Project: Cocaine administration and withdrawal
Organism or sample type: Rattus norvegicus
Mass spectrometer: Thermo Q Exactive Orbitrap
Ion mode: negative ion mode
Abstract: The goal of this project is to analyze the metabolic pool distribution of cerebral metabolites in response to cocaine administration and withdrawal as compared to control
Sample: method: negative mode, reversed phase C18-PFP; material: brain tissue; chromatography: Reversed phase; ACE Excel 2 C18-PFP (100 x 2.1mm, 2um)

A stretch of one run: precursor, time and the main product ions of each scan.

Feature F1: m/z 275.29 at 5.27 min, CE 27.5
idx|ProductMz|rel_int
1|177.17|10
2|231.21|100
3|232.28|5
4|257.24|6

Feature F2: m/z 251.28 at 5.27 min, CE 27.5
idx|ProductMz|rel_int
1|83.00|3
2|206.13|5
3|231.10|4
4|233.17|100
5|234.16|16
6|251.28|13

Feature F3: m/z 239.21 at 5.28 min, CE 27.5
idx|ProductMz|rel_int
1|221.22|14
2|222.15|2
3|223.10|1
4|239.17|100

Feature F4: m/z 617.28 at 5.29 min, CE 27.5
idx|ProductMz|rel_int
1|222.92|6
2|241.07|34
3|257.18|29
4|258.18|6
5|301.22|85
6|302.25|14
7|315.10|67
8|316.17|4
9|333.12|4
10|437.19|100
11|438.24|19

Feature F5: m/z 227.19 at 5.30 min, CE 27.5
idx|ProductMz|rel_int
1|152.94|1
2|209.19|4
3|210.15|1
4|227.16|100

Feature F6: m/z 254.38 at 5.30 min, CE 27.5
idx|ProductMz|rel_int
1|150.97|1
2|196.58|4
3|197.31|19
4|203.85|1
5|209.06|8
6|211.25|15
7|222.39|2
8|223.18|1
9|233.38|21
10|234.40|25
11|235.39|11
12|237.45|3
13|238.21|14
14|239.10|5
15|254.35|100

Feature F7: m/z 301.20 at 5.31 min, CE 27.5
idx|ProductMz|rel_int
1|203.18|5
2|257.17|100
3|283.30|3

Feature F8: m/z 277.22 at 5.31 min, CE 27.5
idx|ProductMz|rel_int
1|179.16|6
2|233.19|100
3|234.33|6
4|257.15|3
5|258.59|4
6|259.27|30
7|260.25|5

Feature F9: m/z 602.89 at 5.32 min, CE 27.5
idx|ProductMz|rel_int
1|257.33|40
2|258.35|5
3|277.29|95
4|278.29|13
5|301.23|100
6|302.29|15
7|433.50|3

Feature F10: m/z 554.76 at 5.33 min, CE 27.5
idx|ProductMz|rel_int
1|249.11|8
2|253.16|66
3|254.27|12
4|277.24|100
5|278.17|14
6|463.47|4
7|498.46|4

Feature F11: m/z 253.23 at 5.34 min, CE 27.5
idx|ProductMz|rel_int
1|235.20|4
2|253.13|100

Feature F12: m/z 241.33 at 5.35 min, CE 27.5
idx|ProductMz|rel_int
1|223.24|7
2|224.24|3
3|241.30|100

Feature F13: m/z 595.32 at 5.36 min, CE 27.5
idx|ProductMz|rel_int
1|223.02|4
2|241.02|36
3|279.20|100
4|280.22|26
5|315.11|51
6|316.04|4
7|415.14|85
8|416.25|12

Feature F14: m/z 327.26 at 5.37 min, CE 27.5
idx|ProductMz|rel_int
1|191.10|10
2|283.28|100

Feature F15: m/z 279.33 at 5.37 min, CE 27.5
idx|ProductMz|rel_int
1|243.28|3
2|259.19|8
3|261.18|100
4|262.28|21

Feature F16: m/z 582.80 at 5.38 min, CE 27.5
idx|ProductMz|rel_int
1|267.36|4
2|279.22|100
3|280.28|22
4|315.08|3

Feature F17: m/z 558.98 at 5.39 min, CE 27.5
idx|ProductMz|rel_int
1|427.37|100
2|428.36|5

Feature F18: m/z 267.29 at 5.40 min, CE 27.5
idx|ProductMz|rel_int
1|81.06|7
2|83.00|6
3|151.08|5
4|153.08|3
5|164.93|3
6|168.13|7
7|248.05|6
8|249.26|84
9|250.30|15
10|267.23|100

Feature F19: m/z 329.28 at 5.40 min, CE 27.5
idx|ProductMz|rel_int
1|231.16|7
2|251.25|3
3|285.26|100
4|286.30|6
5|311.26|6

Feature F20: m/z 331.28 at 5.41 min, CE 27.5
idx|ProductMz|rel_int
1|232.17|5
2|286.15|100
3|287.32|9
4|312.35|4
5|313.27|31
6|314.26|6

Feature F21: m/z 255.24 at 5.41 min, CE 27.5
idx|ProductMz|rel_int
1|110.73|2
2|237.06|11
3|238.30|1
4|255.17|100

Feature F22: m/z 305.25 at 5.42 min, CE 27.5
idx|ProductMz|rel_int
1|207.18|4
2|261.16|100
3|262.17|8
4|285.13|5
5|287.26|24
6|288.10|9
7|303.31|5

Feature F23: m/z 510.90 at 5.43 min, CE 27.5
idx|ProductMz|rel_int
1|227.02|97
2|228.15|20
3|281.28|70
4|283.16|100
5|284.08|17
6|299.34|12
7|321.07|12
8|413.56|10
9|418.28|16
10|424.50|65
11|448.41|11
12|456.22|15
13|468.43|27
14|491.57|18
15|492.45|39
16|494.59|17
17|496.19|22
18|496.95|21

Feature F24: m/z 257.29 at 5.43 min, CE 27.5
idx|ProductMz|rel_int
1|238.25|100
2|239.30|18
3|257.24|89

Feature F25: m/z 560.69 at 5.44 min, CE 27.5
idx|ProductMz|rel_int
1|255.27|3
2|279.28|26
3|280.21|4
4|281.30|7
5|297.36|7
6|427.35|100
7|428.36|42
8|429.47|12

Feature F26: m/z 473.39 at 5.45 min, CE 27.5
idx|ProductMz|rel_int
1|205.16|71
2|206.20|9
3|267.12|17
4|401.29|3
5|416.23|3
6|443.30|13
7|444.35|4
8|457.41|79
9|458.33|61
10|459.25|9
11|473.34|100

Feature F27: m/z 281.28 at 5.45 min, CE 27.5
idx|ProductMz|rel_int
1|95.24|3
2|262.23|3
3|263.18|69
4|264.29|14
5|281.27|100

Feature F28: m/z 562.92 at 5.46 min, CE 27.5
idx|ProductMz|rel_int
1|254.35|18
2|297.38|100
3|310.34|42
4|311.42|37
5|325.42|82
6|364.49|24
7|380.43|25
8|427.78|23
9|428.74|31
10|429.48|90
11|430.36|50
12|431.47|40
13|477.43|25
14|531.73|24
15|532.37|75
16|533.51|69
17|547.35|24
18|549.57|25

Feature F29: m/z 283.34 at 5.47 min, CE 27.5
idx|ProductMz|rel_int
1|126.04|3
2|262.32|7
3|264.27|100
4|265.42|15
5|283.33|23

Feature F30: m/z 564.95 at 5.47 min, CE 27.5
idx|ProductMz|rel_int
1|281.27|100
2|282.20|24

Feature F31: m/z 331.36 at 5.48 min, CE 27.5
idx|ProductMz|rel_int
1|233.19|5
2|287.36|29
3|288.39|5
4|313.27|100
5|314.23|26
6|331.24|4

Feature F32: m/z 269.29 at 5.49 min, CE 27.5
idx|ProductMz|rel_int
1|251.33|29
2|252.23|4
3|269.17|100

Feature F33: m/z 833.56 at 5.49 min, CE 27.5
idx|ProductMz|rel_int
1|241.06|11
2|255.16|39
3|256.30|5
4|279.30|16
5|297.11|13
6|391.18|53
7|392.28|11
8|415.22|12
9|553.33|100
10|554.43|19
11|571.35|15
12|572.37|4
13|577.31|18
14|578.45|4
15|699.62|16
16|700.65|8
17|741.61|10
18|742.68|7

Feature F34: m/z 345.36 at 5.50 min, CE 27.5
idx|ProductMz|rel_int
1|313.33|100
2|314.24|23
3|331.32|6

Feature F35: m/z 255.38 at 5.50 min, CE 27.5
idx|ProductMz|rel_int
1|111.01|1
2|113.02|2
3|178.98|2
4|192.97|1
5|196.11|1
6|210.18|1
7|211.10|3
8|212.06|1
9|219.41|2
10|221.97|1
11|225.11|1
12|226.06|1
13|227.18|1
14|236.30|3
15|237.26|15
16|238.24|1
17|239.28|1
18|255.21|100

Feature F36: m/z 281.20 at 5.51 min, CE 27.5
idx|ProductMz|rel_int
1|245.45|4
2|263.27|100
3|264.35|9
4|281.29|28

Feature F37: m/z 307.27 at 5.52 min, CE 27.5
idx|ProductMz|rel_int
1|271.42|5
2|287.45|4
3|289.18|100
4|290.29|21

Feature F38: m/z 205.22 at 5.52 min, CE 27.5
idx|ProductMz|rel_int
1|189.07|5
2|190.07|1
3|205.14|100

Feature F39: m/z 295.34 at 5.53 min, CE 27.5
idx|ProductMz|rel_int
1|177.13|11
2|188.97|8
3|197.17|5
4|211.12|7
5|222.02|9
6|236.58|5
7|237.21|16
8|239.06|11
9|252.45|6
10|276.37|13
11|277.26|100
12|278.28|42
13|280.06|5
14|281.07|15
15|282.07|16
16|291.38|6
17|293.30|13
18|295.41|41

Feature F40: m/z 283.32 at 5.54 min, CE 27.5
idx|ProductMz|rel_int
1|108.89|5
2|135.00|17
3|159.09|9
4|161.04|5
5|174.09|41
6|187.03|19
7|189.09|25
8|199.25|17
9|202.69|6
10|225.13|5
11|227.05|7
12|239.20|14
13|253.04|7
14|255.20|6
15|264.15|36
16|265.26|100
17|266.34|10
18|283.38|69

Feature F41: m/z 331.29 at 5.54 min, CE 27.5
idx|ProductMz|rel_int
1|313.29|100
2|314.29|21
3|331.25|4

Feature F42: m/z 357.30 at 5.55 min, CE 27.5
idx|ProductMz|rel_int
1|259.23|7
2|279.23|8
3|313.32|100
4|314.33|8
5|339.18|18
6|340.24|4

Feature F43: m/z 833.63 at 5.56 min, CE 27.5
idx|ProductMz|rel_int
1|240.96|17
2|255.20|42
3|256.15|6
4|279.28|20
5|297.10|13
6|391.26|56
7|392.32|11
8|415.32|11
9|553.25|100
10|554.39|23
11|571.40|20
12|577.32|24
13|578.36|6
14|699.67|25
15|700.68|11
16|701.72|5
17|741.68|20
18|742.68|12

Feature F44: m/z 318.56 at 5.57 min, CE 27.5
idx|ProductMz|rel_int
1|203.17|3
2|297.90|29
3|298.54|100
4|299.58|14

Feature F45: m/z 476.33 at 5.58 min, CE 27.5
idx|ProductMz|rel_int
1|279.24|100
2|280.26|9

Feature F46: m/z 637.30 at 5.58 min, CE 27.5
idx|ProductMz|rel_int
1|295.21|29
2|317.66|8
3|318.52|39
4|353.49|19
5|367.32|9
6|378.54|13
7|379.55|43
8|393.34|9
9|395.38|13
10|505.27|76
11|506.36|100
12|587.73|10
13|592.30|9
14|593.88|10
15|603.66|34
16|605.58|63
17|606.82|17
18|637.60|26

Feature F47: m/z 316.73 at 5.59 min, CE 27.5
idx|ProductMz|rel_int
1|206.86|3
2|255.09|8
3|273.24|4
4|285.44|5
5|296.52|10
6|297.51|100
7|298.93|6

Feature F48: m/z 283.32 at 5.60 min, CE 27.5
idx|ProductMz|rel_int
1|265.23|79
2|266.26|15
3|283.21|100

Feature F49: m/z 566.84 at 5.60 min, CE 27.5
idx|ProductMz|rel_int
1|188.92|18
2|283.40|21
3|284.19|17
4|293.24|21
5|311.26|58
6|312.47|23
7|313.31|52
8|336.44|20
9|364.46|17
10|487.26|18
11|491.54|30
12|505.56|16
13|506.47|20
14|522.28|34
15|523.37|100
16|535.41|99
17|549.62|69
18|550.57|29

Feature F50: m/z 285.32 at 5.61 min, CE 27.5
idx|ProductMz|rel_int
1|108.94|14
2|201.28|7
3|264.97|4
4|266.25|100
5|267.20|14
6|268.22|5
7|285.53|7

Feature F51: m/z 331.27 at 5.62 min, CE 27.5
idx|ProductMz|rel_int
1|313.32|100
2|314.26|23
3|331.30|5

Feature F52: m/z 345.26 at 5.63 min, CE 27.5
idx|ProductMz|rel_int
1|313.24|100
2|314.23|21
3|331.22|4

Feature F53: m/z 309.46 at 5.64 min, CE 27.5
idx|ProductMz|rel_int
1|125.09|5
2|138.66|7
3|191.21|12
4|225.07|10
5|237.23|11
6|247.20|9
7|251.14|8
8|265.13|5
9|276.39|5
10|278.30|6
11|279.41|11
12|281.18|5
13|282.24|5
14|289.68|7
15|291.31|100
16|292.28|14
17|295.25|10
18|309.36|24

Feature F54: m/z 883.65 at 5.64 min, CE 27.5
idx|ProductMz|rel_int
1|281.28|52
2|282.39|8
3|297.12|9
4|303.18|18
5|417.26|62
6|418.34|7
7|435.18|4
8|439.18|8
9|579.24|100
10|580.40|25
11|597.32|25
12|598.41|9
13|601.33|20

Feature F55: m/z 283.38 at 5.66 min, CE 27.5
idx|ProductMz|rel_int
1|133.10|3
2|135.12|3
3|156.62|3
4|159.03|3
5|173.93|38
6|174.97|3
7|187.29|12
8|199.18|12
9|203.24|4
10|226.02|3
11|238.95|24
12|239.69|10
13|254.20|7
14|263.17|8
15|264.26|17
16|265.24|83
17|266.39|16
18|283.30|100

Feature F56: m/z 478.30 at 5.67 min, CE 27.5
idx|ProductMz|rel_int
1|281.26|100

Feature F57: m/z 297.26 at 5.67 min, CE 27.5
idx|ProductMz|rel_int
1|170.98|8
2|182.95|35
3|184.11|12
4|184.96|6
5|211.05|5
6|227.98|6
7|242.08|9
8|249.14|7
9|253.06|17
10|266.28|5
11|278.44|9
12|279.23|100
13|280.36|19
14|281.15|14
15|282.20|22
16|282.90|6
17|294.11|21
18|297.32|26

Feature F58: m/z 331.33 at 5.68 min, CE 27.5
idx|ProductMz|rel_int
1|313.23|100
2|314.27|23
3|331.30|4

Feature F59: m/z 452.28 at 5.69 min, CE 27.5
idx|ProductMz|rel_int
1|255.21|100
2|256.31|8

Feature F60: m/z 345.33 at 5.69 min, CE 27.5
idx|ProductMz|rel_int
1|313.26|100
2|314.35|18
3|331.27|4
